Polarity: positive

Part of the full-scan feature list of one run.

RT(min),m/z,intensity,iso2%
14.77,312.261,2.9e1,-
14.77,480.466,2.8e1,-
14.77,564.548,2.6e1,-
14.77,616.585,2.5e1,-
14.77,687.130,2.4e1,-
14.77,532.493,1.7e1,-
14.77,543.210,2.3e1,-
14.77,540.447,1.7e1,-
14.77,504.466,1.4e1,-
14.77,731.453,1.2e1,-
14.78,580.585,2.1e1,-
14.78,291.610,1.8e1,-
14.78,537.543,1.1e1,-
14.79,290.615,3.7e1,-
14.79,272.098,1.6e1,-
14.79,1022.472,1.4e1,-
14.79,511.736,1.2e1,-
14.80,540.200,5.1e1,-
14.80,574.546,2.1e1,-
14.80,452.411,1.7e1,-
14.80,502.234,1.5e1,-
14.80,551.539,1.3e1,-
14.81,660.659,1.5e1,-
14.81,338.346,1.3e1,-
14.82,467.279,4.8e1,-
14.82,594.605,2.9e1,-
14.82,618.608,2.6e1,-
14.82,581.595,1.5e1,-
14.82,483.280,4.8e1,-
14.82,112.519,4.3e1,-
14.82,546.495,1.7e1,-
14.83,540.547,2.4e1,-
14.84,520.493,2.7e1,-
14.84,338.356,1.6e1,-
14.85,606.602,3.1e1,-
14.85,496.500,2.8e1,-
14.85,492.461,2.0e1,-
14.85,101.509,1.7e1,-
14.85,256.917,1.6e1,-
14.86,506.266,5.1e1,-
14.86,639.124,4.2e1,-
14.86,620.615,2.7e1,-
14.86,352.179,1.5e1,-
14.86,585.509,1.2e1,-
14.86,688.141,1.2e1,-
14.86,631.616,1.2e1,-
14.86,591.577,1.2e1,-
14.86,700.655,1.0e1,-
14.87,578.201,3.0e1,-
14.87,534.506,2.5e1,-
14.87,536.195,2.4e1,-
14.87,580.582,2.2e1,-
14.87,113.966,1.5e1,-
14.87,601.552,1.0e1,-
14.87,312.266,3.6e1,-
14.87,610.638,2.0e1,-
14.87,453.786,1.8e1,-
14.87,966.567,1.8e1,-
14.87,574.536,1.7e1,-
14.87,507.467,1.5e1,-
14.87,484.497,1.4e1,-
14.87,1023.461,1.4e1,-
14.87,556.575,9.8e0,-
14.88,182.969,4.1e1,-
14.88,165.993,2.8e1,-
14.88,188.979,1.3e1,-
14.89,641.128,2.6e1,-
14.89,561.506,1.4e1,-
14.89,643.128,1.2e1,-
14.90,142.991,2.4e1,-
14.90,630.579,2.2e1,-
14.90,101.011,1.6e1,-
14.90,558.512,1.5e1,-
14.91,522.507,3.5e1,-
14.91,512.529,2.3e1,-
14.91,616.587,2.1e1,-
14.91,565.553,1.7e1,-
14.91,588.547,1.7e1,-
14.91,244.888,1.4e1,-
14.92,604.584,2.6e1,-
14.92,482.464,2.3e1,-
14.92,539.524,1.9e1,-
14.92,100.958,1.6e1,-
14.93,646.624,2.4e1,-
14.93,518.486,1.8e1,-
14.93,640.142,1.8e1,-
14.93,570.482,1.8e1,-
14.93,603.587,1.1e1,-
14.93,608.616,3.1e1,-
14.93,542.209,3.1e1,-
14.93,602.560,2.1e1,-
14.93,715.180,1.3e1,-
14.93,505.450,1.0e1,-
14.94,498.499,2.4e1,-
14.94,577.553,1.9e1,-
14.94,291.613,1.6e1,-
14.94,101.967,1.1e1,-
14.95,508.499,3.4e1,-
14.95,520.495,2.7e1,-
14.95,286.911,2.3e1,-
